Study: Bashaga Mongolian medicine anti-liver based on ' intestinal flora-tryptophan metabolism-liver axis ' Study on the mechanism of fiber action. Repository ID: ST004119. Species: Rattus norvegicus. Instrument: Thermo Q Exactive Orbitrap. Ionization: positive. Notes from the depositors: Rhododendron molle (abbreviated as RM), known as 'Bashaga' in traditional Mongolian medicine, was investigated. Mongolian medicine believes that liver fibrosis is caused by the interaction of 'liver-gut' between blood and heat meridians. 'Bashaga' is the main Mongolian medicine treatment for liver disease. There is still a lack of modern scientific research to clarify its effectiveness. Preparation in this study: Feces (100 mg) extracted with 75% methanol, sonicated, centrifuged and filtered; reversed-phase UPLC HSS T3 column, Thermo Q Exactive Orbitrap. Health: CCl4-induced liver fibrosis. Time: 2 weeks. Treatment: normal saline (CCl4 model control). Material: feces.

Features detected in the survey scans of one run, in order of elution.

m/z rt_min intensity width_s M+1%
208.155 1.49 1.1e6 13 -
171.077 1.49 9.5e5 11 -
239.081 1.49 9.4e5 8 -
229.130 1.49 9.2e5 13 -
320.145 1.49 8.9e5 11 -
142.086 1.49 7.5e5 15 -
128.071 1.49 7.1e5 15 -
100.076 1.49 7.1e5 15 -
201.087 1.49 6.8e5 8 -
232.118 1.49 6.7e5 13 -
204.123 1.49 6.5e5 17 -
216.098 1.49 6.5e5 13 -
308.127 1.49 6.4e5 9 -
173.092 1.49 6.3e5 11 -
305.134 1.49 6.1e5 6 -
200.188 1.49 5.5e5 9 -
185.092 1.49 5.1e5 11 -
155.082 1.49 5.1e5 9 -
307.150 1.49 4.9e5 21 -
230.114 1.49 4.9e5 15 -
170.081 1.49 4.9e5 17 -
234.134 1.49 4.8e5 19 -
522.204 1.49 4.6e5 11 -
391.183 1.49 4.6e5 11 -
258.145 1.49 4.5e5 13 -
274.103 1.49 4.5e5 11 -
527.159 1.49 4.4e5 9 -
187.108 1.49 4.4e5 21 -
272.172 1.49 4.2e5 9 -
143.082 1.49 4.2e5 11 -
242.102 1.49 4.1e5 9 -
366.140 1.49 4.1e5 8 -
289.139 1.49 4.0e5 9 -
274.188 1.49 4.0e5 9 -
217.119 1.49 3.9e5 11 -
205.119 1.49 3.8e5 11 -
222.088 1.49 3.8e5 8 -
285.145 1.49 3.8e5 21 -
336.156 1.49 3.7e5 9 -
218.114 1.49 3.6e5 17 -
250.093 1.49 3.4e5 21 -
317.146 1.49 3.2e5 21 -
337.161 1.49 3.1e5 11 -
243.134 1.49 3.1e5 17 -
211.072 1.49 3.0e5 9 -
145.061 1.49 2.9e5 25 -
155.034 1.49 2.9e5 9 -
329.146 1.49 2.9e5 8 -
262.129 1.49 2.8e5 9 -
335.135 1.49 2.7e5 6 -
135.092 1.49 2.7e5 9 -
116.107 1.49 2.6e5 9 -
153.066 1.49 2.6e5 17 -
487.166 1.49 2.5e5 13 -
258.098 1.49 2.5e5 15 -
173.056 1.49 1.5e5 15 -
184.072 1.53 2.2e6 13 -
559.096 1.53 8.9e5 11 -
365.240 1.53 5.6e5 9 -
216.207 1.53 4.0e5 11 -
201.124 1.53 3.5e5 21 -
413.038 1.53 3.4e5 17 -
351.176 1.53 3.4e5 9 -
353.207 1.53 3.0e5 9 -
190.144 1.53 3.0e5 9 -
306.155 1.53 2.7e5 9 -
170.093 1.53 2.7e5 11 -
125.071 1.53 2.1e5 15 -
172.977 1.57 1.3e6 25 -
173.985 1.57 1.2e6 15 -
125.987 1.57 4.5e5 7 -
162.993 1.57 2.8e5 15 -
244.093 1.57 2.8e5 23 -
288.144 1.57 2.5e5 11 -
217.155 1.57 2.2e5 9 -
200.985 1.57 1.3e5 11 -
127.980 1.60 8.7e5 13 -
104.964 1.60 6.0e5 15 -
145.990 1.60 4.2e5 13 -
150.969 1.60 2.9e5 15 -
159.013 1.60 2.2e5 9 -
116.967 1.60 1.9e5 13 -
182.029 1.60 1.6e5 11 -
149.961 1.64 4.1e5 23 -
144.982 1.64 3.3e5 23 -
216.967 1.64 2.0e5 15 -
146.962 1.67 7.2e5 58 -
144.998 1.67 2.5e5 17 -
126.956 1.67 2.0e5 23 -
168.014 1.67 1.7e5 19 -
174.471 1.67 1.3e5 13 -
130.982 1.71 2.0e5 25 -
190.988 1.71 1.7e5 15 -
109.102 1.71 1.7e5 36 -
219.175 1.71 1.5e5 45 -
217.069 1.75 3.7e5 32 -
178.050 1.75 1.7e5 43 -
136.953 1.78 7.0e5 13 -
269.113 1.78 6.2e5 10 -
229.975 1.82 4.9e5 17 -
176.128 1.82 4.7e5 10 -
193.930 1.82 1.8e5 23 -
114.972 1.82 1.7e5 47 -
121.029 1.82 1.6e5 32 -
167.463 1.82 1.4e5 19 -
157.974 1.85 1.8e6 23 5
142.959 1.85 1.4e6 28 14
287.889 1.85 1.2e6 8 -
276.897 1.85 1.2e6 15 -
140.962 1.85 1.1e6 15 18
163.965 1.85 9.6e5 17 8
184.986 1.85 9.1e5 53 -
131.930 1.85 8.7e5 30 -
246.862 1.85 8.6e5 8 -
107.951 1.85 8.1e5 38 -
282.884 1.85 7.9e5 8 -
126.972 1.85 7.8e5 72 -
149.941 1.85 7.7e5 30 -
142.967 1.85 7.7e5 70 -
145.955 1.85 7.5e5 32 -
135.946 1.85 7.0e5 30 -
223.989 1.85 6.7e5 53 -
182.962 1.85 6.5e5 25 -
259.895 1.85 6.4e5 10 -
100.932 1.85 6.1e5 12 -
125.965 1.85 5.9e5 79 -
305.900 1.85 5.8e5 8 -
140.996 1.85 5.4e5 28 -
162.969 1.85 5.4e5 19 -
116.972 1.85 5.3e5 23 -
241.884 1.85 5.2e5 10 -
158.972 1.85 5.1e5 19 -
114.965 1.85 5.1e5 19 -
177.980 1.85 4.2e5 23 -
114.957 1.85 4.1e5 19 -
186.981 1.85 3.9e5 25 -
236.878 1.85 3.9e5 8 -
115.965 1.85 3.6e5 27 -
253.881 1.85 3.5e5 17 -
262.878 1.85 3.3e5 8 -
119.951 1.85 3.0e5 60 -
146.938 1.85 2.6e5 10 -
108.959 1.85 2.6e5 40 -
133.927 1.85 2.6e5 45 -
279.016 1.85 2.5e5 12 -
187.964 1.85 2.5e5 19 -
295.871 1.85 2.4e5 12 -
254.889 1.85 2.4e5 8 -
281.876 1.85 2.4e5 12 -
129.979 1.85 2.3e5 17 -
117.980 1.85 2.3e5 25 -
163.940 1.85 2.3e5 19 -
142.991 1.85 2.3e5 19 -
151.938 1.85 2.3e5 30 -
248.901 1.85 2.2e5 17 -
164.948 1.85 2.1e5 12 -
201.972 1.85 2.1e5 28 -
153.956 1.85 2.0e5 19 -
178.960 1.85 1.9e5 17 -
102.971 1.85 1.8e5 28 -
231.899 1.85 1.8e5 17 -
177.957 1.85 1.7e5 43 -
116.948 1.85 1.7e5 12 -
113.960 1.85 1.7e5 19 -
143.997 1.85 1.7e5 45 -
275.889 1.85 1.6e5 21 -
235.871 1.85 1.6e5 10 -
113.968 1.85 1.5e5 8 -
117.946 1.85 1.5e5 12 -
105.935 1.85 1.5e5 25 -
363.790 1.85 1.5e5 15 -
147.952 1.85 1.5e5 19 -
304.892 1.85 1.4e5 19 -
274.902 1.85 1.4e5 12 -
185.075 1.85 1.4e5 21 -
121.967 1.85 1.4e5 21 -
201.865 1.85 1.4e5 28 -
114.949 1.85 1.4e5 34 -
218.868 1.85 1.3e5 15 -
156.983 1.85 1.3e5 21 -
225.886 1.85 1.3e5 19 -
381.800 1.85 1.3e5 17 -
176.960 1.88 7.3e5 25 -
141.953 1.88 4.6e5 21 -
125.961 1.88 4.4e5 30 -
158.949 1.88 3.8e5 25 -
218.011 1.88 2.8e5 15 -
115.980 1.88 2.5e5 30 -
150.027 1.88 2.5e5 70 -
221.963 1.88 2.4e5 28 39
242.892 1.88 1.8e5 21 -
262.985 1.88 1.8e5 25 -
116.952 1.88 1.7e5 17 -
118.968 1.88 1.6e5 23 -
178.975 1.88 1.5e5 21 -
148.043 1.88 1.5e5 17 -
277.860 1.88 1.4e5 19 -
219.098 1.92 6.8e5 11 -
137.964 1.92 4.4e5 57 -
176.972 1.92 4.2e5 40 -
172.108 1.92 3.2e5 13 -
140.082 1.92 2.8e5 8 -
172.061 1.92 2.4e5 34 -
174.076 1.95 1.6e6 23 6
224.140 1.95 5.0e5 21 -
188.103 1.95 3.9e5 9 -
148.097 1.95 3.3e5 25 -
102.092 1.95 2.9e5 47 -
130.098 1.95 2.8e5 17 -
116.967 1.95 2.5e5 25 -
179.972 1.95 2.0e5 30 -
212.113 1.95 1.9e5 23 -
185.949 1.95 1.5e5 23 -
162.076 1.99 7.4e5 21 -
166.050 1.99 2.1e5 17 -
205.086 2.02 3.9e5 49 -
246.061 2.02 2.2e5 11 -
259.986 2.02 1.8e5 11 -
271.263 2.02 1.7e5 38 -
164.034 2.02 1.7e5 43 -
112.051 2.06 1.4e6 11 -
124.040 2.06 1.2e6 9 -
219.134 2.06 1.2e6 11 -
189.124 2.06 1.1e6 11 -
143.959 2.06 1.0e6 13 -
146.093 2.06 8.1e5 11 -
230.114 2.06 7.6e5 11 -
136.067 2.06 7.2e5 9 -
173.092 2.06 6.7e5 11 -
233.113 2.06 6.7e5 11 -
203.103 2.06 6.2e5 11 -
201.124 2.06 6.1e5 11 -
256.082 2.06 5.9e5 11 -
169.990 2.06 5.9e5 13 -
104.071 2.06 5.6e5 15 -
180.077 2.06 5.3e5 11 -
241.975 2.06 5.2e5 13 -
289.140 2.06 5.2e5 13 -
308.127 2.06 5.0e5 9 -
320.145 2.06 4.9e5 9 -
210.076 2.06 4.8e5 11 -
124.059 2.06 4.8e5 9 -
266.160 2.06 4.2e5 13 -
204.044 2.06 4.1e5 13 -
262.129 2.06 3.7e5 13 -
203.114 2.06 3.5e5 15 -
246.145 2.06 3.4e5 9 -
213.087 2.06 3.0e5 9 -
136.022 2.06 2.5e5 32 -
314.069 2.06 2.5e5 9 -
273.145 2.06 2.4e5 13 -
185.092 2.06 2.4e5 13 -
239.139 2.06 2.3e5 13 -
232.082 2.06 2.2e5 15 -
202.108 2.06 1.9e5 13 -
195.077 2.06 1.9e5 13 -
115.076 2.06 1.7e5 19 -
258.145 2.06 1.5e5 9 -
127.076 2.06 1.5e5 43 -
161.096 2.06 1.3e5 45 -
183.077 2.06 1.3e5 13 -
264.144 2.10 2.3e6 13 11
146.118 2.10 1.9e6 9 -
184.965 2.10 1.9e6 9 -
216.207 2.10 1.7e6 11 -
290.135 2.10 1.7e6 11 -
137.059 2.10 1.7e6 9 -
192.160 2.10 1.3e6 11 -
204.123 2.10 1.1e6 11 -
174.113 2.10 1.0e6 15 -
152.071 2.10 1.0e6 13 -
307.150 2.10 9.9e5 13 -
220.118 2.10 9.6e5 11 -
154.087 2.10 8.7e5 9 -
211.108 2.10 7.9e5 11 -
258.109 2.10 7.5e5 11 -
217.130 2.10 6.7e5 9 -
241.130 2.10 6.6e5 11 -
209.056 2.10 6.3e5 9 -
158.118 2.10 6.3e5 11 -
146.154 2.10 5.8e5 9 -
217.155 2.10 5.7e5 9 -
206.103 2.10 5.7e5 32 -
160.097 2.10 5.4e5 13 -
154.050 2.10 5.4e5 11 -
186.113 2.10 4.9e5 11 -
244.093 2.10 4.8e5 13 -
315.155 2.10 4.4e5 13 -
280.139 2.10 4.3e5 13 -
288.144 2.10 4.2e5 19 -
155.034 2.10 4.1e5 9 -
157.097 2.10 4.1e5 11 -
222.088 2.10 4.0e5 13 -
170.081 2.10 4.0e5 30 -
218.139 2.10 3.9e5 13 -
156.102 2.10 3.5e5 13 -
305.135 2.10 3.5e5 13 -
182.082 2.10 3.4e5 9 -
196.061 2.10 3.4e5 13 -
115.051 2.10 3.2e5 9 -
159.113 2.10 3.1e5 9 -
263.160 2.10 3.1e5 9 -
296.099 2.10 2.8e5 11 -
285.145 2.10 2.8e5 15 -
234.134 2.10 2.8e5 13 -
252.171 2.10 2.7e5 11 -
232.118 2.10 2.7e5 13 -
285.156 2.10 2.6e5 9 -
275.124 2.10 2.6e5 11 -
229.119 2.10 2.6e5 15 -
291.155 2.10 2.5e5 15 -
301.151 2.10 2.5e5 11 -
247.129 2.10 2.5e5 15 -
199.119 2.10 2.5e5 13 -
224.114 2.10 2.4e5 11 -
455.049 2.10 2.4e5 9 -
308.900 2.10 2.4e5 28 -
306.155 2.10 2.4e5 11 -
254.125 2.10 2.3e5 9 -
215.103 2.10 2.1e5 15 -
292.139 2.10 2.0e5 9 -
307.096 2.10 2.0e5 9 -
187.002 2.10 2.0e5 17 -
183.113 2.10 1.9e5 17 -
250.129 2.10 1.9e5 13 -
333.166 2.10 1.8e5 11 -
200.092 2.10 1.8e5 25 -
285.108 2.10 1.7e5 13 -
271.129 2.10 1.6e5 13 -
153.102 2.10 1.6e5 11 -
325.113 2.10 1.6e5 13 -
437.127 2.10 1.6e5 6 -
190.964 2.10 1.5e5 11 -
222.098 2.10 1.5e5 17 -
319.150 2.10 1.4e5 11 -
193.097 2.10 1.4e5 26 -
321.166 2.10 1.4e5 9 -
203.139 2.13 2.3e6 15 10
225.991 2.13 1.4e6 11 -
230.970 2.13 1.4e6 9 -
202.975 2.13 1.3e6 9 -
207.981 2.13 5.1e5 11 -
229.962 2.13 3.8e5 11 -
166.087 2.13 3.4e5 11 -
195.113 2.13 3.1e5 9 -
150.078 2.13 2.2e5 11 -
259.104 2.13 2.1e5 11 -
336.166 2.13 1.6e5 11 -
331.916 2.13 1.6e5 22 -
185.985 2.13 1.4e5 11 -
277.140 2.17 1.8e6 13 10
104.053 2.17 1.3e6 9 -
154.061 2.17 9.3e5 9 -
283.140 2.17 7.5e5 13 -
353.208 2.17 4.5e5 11 -
282.119 2.17 3.1e5 11 -
256.104 2.17 2.9e5 11 -
202.951 2.17 2.7e5 38 -
102.056 2.17 2.0e5 26 -
249.145 2.17 1.9e5 15 -
296.161 2.17 1.7e5 11 -
226.975 2.17 1.7e5 15 -
156.966 2.17 1.5e5 38 -
298.104 2.17 1.5e5 11 -
238.083 2.17 1.4e5 13 -
202.988 2.17 1.3e5 22 -
130.967 2.20 1.8e6 64 -
168.113 2.20 1.2e6 13 -
150.055 2.20 1.0e6 11 -
244.986 2.20 6.4e5 11 -
145.061 2.20 5.0e5 11 -
199.976 2.20 3.2e5 15 -
109.077 2.20 3.1e5 11 -
249.983 2.20 2.9e5 9 -
139.982 2.20 2.4e5 34 -
141.953 2.20 2.3e5 32 -
262.140 2.20 2.1e5 13 -
138.996 2.20 1.7e5 13 -
125.060 2.20 1.5e5 60 -
274.104 2.24 2.2e6 13 9
148.977 2.24 1.5e6 51 -
121.040 2.24 9.9e5 11 -
280.176 2.24 8.7e5 26 -
140.952 2.24 7.9e5 58 -
206.139 2.24 6.8e5 13 -
124.044 2.24 6.1e5 9 -
124.035 2.24 6.0e5 9 -
127.051 2.24 4.9e5 11 -
190.119 2.24 2.7e5 13 -
217.166 2.24 2.6e5 9 -
210.088 2.24 2.5e5 13 -
314.110 2.24 1.7e5 15 -
172.977 2.28 8.3e5 15 -
172.957 2.28 2.7e5 15 -
183.989 2.28 2.5e5 24 -
203.959 2.28 1.8e5 43 -
128.971 2.28 1.5e5 11 -
172.153 2.28 1.5e5 9 -
128.951 2.31 2.1e6 51 -
155.975 2.31 1.6e6 19 -
